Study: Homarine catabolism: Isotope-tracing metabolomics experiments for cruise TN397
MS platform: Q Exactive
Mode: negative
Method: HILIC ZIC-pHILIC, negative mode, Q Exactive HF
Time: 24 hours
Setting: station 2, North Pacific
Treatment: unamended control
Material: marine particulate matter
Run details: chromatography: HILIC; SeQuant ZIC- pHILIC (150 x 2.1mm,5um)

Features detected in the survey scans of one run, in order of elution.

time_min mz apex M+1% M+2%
5.16 76.9868 2.6e5 - -
5.16 249.9701 2.2e5 - -
5.16 107.0369 1.5e5 - -
5.16 110.0430 1.2e5 - -
5.16 248.7660 1.1e5 - -
5.16 249.1775 8.8e4 - -
5.16 94.9306 8.6e4 - -
5.16 212.2355 7.4e4 - -
5.16 93.0447 6.9e4 - -
5.16 95.0280 6.7e4 - -
5.16 105.9823 6.3e4 - -
5.16 137.0710 6.0e4 - -
5.16 126.0297 5.9e4 - -
5.16 116.0342 4.8e4 - -
5.16 201.0778 4.7e4 - -
5.16 124.0184 4.4e4 - -
5.19 154.9465 5.3e4 - -
5.19 228.0886 5.2e4 - -
5.22 284.2678 1.4e5 - -
5.22 174.0778 1.3e5 - -
5.22 183.0669 8.1e4 - -
5.22 158.0715 7.1e4 - -
5.22 84.0443 5.9e4 - -
5.22 169.0511 5.2e4 - -
5.23 214.0805 1.1e5 - -
5.25 207.0658 1.1e5 - -
5.25 268.9461 1.1e5 - -
5.25 174.0665 7.0e4 - -
5.25 311.1689 6.2e4 - -
5.28 95.9830 8.3e4 - -
5.28 239.1398 7.8e4 - -
5.28 159.0767 6.1e4 - -
5.28 157.0112 5.7e4 - -
5.28 83.0432 5.1e4 - -
5.28 150.0300 4.7e4 - -
5.30 93.0002 4.5e5 - -
5.31 199.1699 5.5e4 - -
5.31 337.9060 5.1e4 - -
5.31 94.9969 4.2e4 - -
5.36 79.9562 2.4e5 - -
